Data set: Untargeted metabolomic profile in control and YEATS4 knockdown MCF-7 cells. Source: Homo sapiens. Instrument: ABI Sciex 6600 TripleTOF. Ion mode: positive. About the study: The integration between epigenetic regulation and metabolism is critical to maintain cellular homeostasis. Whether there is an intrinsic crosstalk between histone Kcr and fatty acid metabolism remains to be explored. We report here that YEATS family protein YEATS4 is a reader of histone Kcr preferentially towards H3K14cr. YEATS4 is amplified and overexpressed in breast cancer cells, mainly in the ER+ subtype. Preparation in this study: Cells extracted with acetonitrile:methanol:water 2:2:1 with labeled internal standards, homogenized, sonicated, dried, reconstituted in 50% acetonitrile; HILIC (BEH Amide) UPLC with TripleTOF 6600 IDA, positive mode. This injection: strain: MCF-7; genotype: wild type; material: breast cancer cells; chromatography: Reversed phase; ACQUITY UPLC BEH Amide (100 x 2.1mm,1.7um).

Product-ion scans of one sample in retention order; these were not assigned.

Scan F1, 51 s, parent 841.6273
large [>50%]: 746.5970
medium [15-50%]: 184.0792	841.6385
small [<15%]: 700.5654

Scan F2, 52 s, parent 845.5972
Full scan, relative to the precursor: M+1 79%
large [>50%]: 845.5939
medium [15-50%]: 184.0811	841.6304	790.5764	700.5469	704.5997	827.5989
small [<15%]: 514.0325	584.9768	813.6012

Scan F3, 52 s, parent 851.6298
large [>50%]: 184.0811
medium [15-50%]: 710.5399	821.5898	833.5609	845.6185	185.0759	387.3011	443.1348	499.3575	627.5677

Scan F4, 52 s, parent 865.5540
large [>50%]: 184.0773
medium [15-50%]: 851.6695	780.5754	262.0616
small [<15%]: 185.0874	186.0887	241.3044	718.8167	784.0856	806.5613

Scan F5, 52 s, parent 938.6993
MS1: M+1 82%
large [>50%]: 938.7047
medium [15-50%]: 184.0773	865.6546
small [<15%]: 56.0882	181.9252	573.9483	780.5872	916.4267	929.2344	183.0814

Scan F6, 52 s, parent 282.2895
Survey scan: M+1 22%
large [>50%]: 95.0849	125.0032
medium [15-50%]: 55.0573	58.0726	69.0715	72.9556	79.9230	81.0730	83.0475	83.9954

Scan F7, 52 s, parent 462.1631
large [>50%]: 341.0427	429.0947
medium [15-50%]: 73.0240	93.0703	136.0719	147.0625	181.0675	184.0602	232.1690	255.0856

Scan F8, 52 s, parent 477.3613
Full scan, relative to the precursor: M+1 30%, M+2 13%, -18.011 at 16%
large [>50%]: 60.0446
medium [15-50%]: 102.0945	123.0546	376.2761
small [<15%]: 61.9987	82.0465	137.1774	193.0075	211.9420	224.8316

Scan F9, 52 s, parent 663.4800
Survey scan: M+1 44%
large [>50%]: 663.4705	607.4249	551.3445
medium [15-50%]: 495.2802	43.9414	524.3726
small [<15%]: 41.9349	60.0468	81.9065	83.9207

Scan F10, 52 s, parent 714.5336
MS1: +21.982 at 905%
large [>50%]: 573.5174
medium [15-50%]: 184.0773	551.3511	663.4633	195.9531	607.4318
small [<15%]: 49.0275	50.0115	118.0875	119.1129

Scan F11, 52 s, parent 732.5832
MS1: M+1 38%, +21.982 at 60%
large [>50%]: 184.0792	732.5821

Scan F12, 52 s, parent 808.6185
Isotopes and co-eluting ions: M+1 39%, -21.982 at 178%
large [>50%]: 808.6141
medium [15-50%]: 184.0792	780.5832

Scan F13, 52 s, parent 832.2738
large [>50%]: 808.6180	184.0792

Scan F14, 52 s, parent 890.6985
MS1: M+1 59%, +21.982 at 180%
large [>50%]: 862.6677	890.7004
medium [15-50%]: 184.0773
small [<15%]: 111.8971	184.8026	186.0733	226.9099	251.3064	253.8951	264.7554

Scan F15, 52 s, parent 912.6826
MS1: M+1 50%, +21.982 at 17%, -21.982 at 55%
large [>50%]: 912.6739
small [<15%]: 184.0792	890.6837	669.3624	768.4937	68.9711	97.8830	98.9524	107.0988	157.1681

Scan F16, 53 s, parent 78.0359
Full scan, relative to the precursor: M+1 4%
large [>50%]: 42.4242	52.0230	53.3727	59.1669	61.7058	62.1748	74.2034	42.9411	43.0600	44.9816

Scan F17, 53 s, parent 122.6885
large [>50%]: 80.0526
medium [15-50%]: 78.0360
small [<15%]: 53.0406

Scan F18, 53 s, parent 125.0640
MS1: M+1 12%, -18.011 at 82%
large [>50%]: 80.0513
medium [15-50%]: 78.0360	123.0579
small [<15%]: 53.0396	82.0580

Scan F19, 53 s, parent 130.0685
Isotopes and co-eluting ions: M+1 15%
large [>50%]: 130.0692
medium [15-50%]: 77.0386	103.0582
small [<15%]: 53.0386	128.0511	51.0223	56.0514	57.0713	70.0655	81.0326

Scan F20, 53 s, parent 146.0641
large [>50%]: 146.0639
medium [15-50%]: 77.0423	91.0558	130.0708	65.0406	104.0535	118.0662	128.0559
small [<15%]: 51.0264	57.0713

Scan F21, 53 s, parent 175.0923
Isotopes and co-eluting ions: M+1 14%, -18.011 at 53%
large [>50%]: 132.0497	130.0676
medium [15-50%]: 44.0505	77.0373
small [<15%]: 157.0819	103.0582	104.0550	105.0710	115.0605	128.0559

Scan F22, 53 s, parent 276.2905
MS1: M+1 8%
large [>50%]: 274.2864
medium [15-50%]: 256.2746	276.2870
small [<15%]: 88.0779	106.0876	70.0679	230.2523	71.0868	258.2831

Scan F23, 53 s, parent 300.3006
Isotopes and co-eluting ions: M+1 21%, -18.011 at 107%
large [>50%]: 282.2901	69.0704	264.2779	252.2789	56.0514	57.0724	67.0553	70.0679	95.0864	276.2940

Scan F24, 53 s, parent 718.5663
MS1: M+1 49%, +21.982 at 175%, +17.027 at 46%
large [>50%]: 184.0794
medium [15-50%]: 718.5649
small [<15%]: 577.5334

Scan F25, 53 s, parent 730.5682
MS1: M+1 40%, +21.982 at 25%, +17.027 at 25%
large [>50%]: 184.0794	730.5681

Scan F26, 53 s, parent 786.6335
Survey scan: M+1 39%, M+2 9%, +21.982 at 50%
large [>50%]: 786.6306
medium [15-50%]: 184.0813
small [<15%]: 730.5681

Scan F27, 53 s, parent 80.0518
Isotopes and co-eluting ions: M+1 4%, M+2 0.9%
large [>50%]: 80.0513
medium [15-50%]: 53.0406
small [<15%]: 51.0244	78.0360	42.0206	44.0114	45.9949	46.9154	49.0344	55.9000

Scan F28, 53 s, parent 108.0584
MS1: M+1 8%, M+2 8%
large [>50%]: 81.0452
small [<15%]: 54.0360	93.0582	80.0513

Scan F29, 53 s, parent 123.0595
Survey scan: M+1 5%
large [>50%]: 80.0513
medium [15-50%]: 78.0360
small [<15%]: 123.0579	53.0406

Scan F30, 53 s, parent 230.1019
large [>50%]: 80.0526
medium [15-50%]: 78.0360	123.0594
small [<15%]: 53.0386	96.0467	106.0311
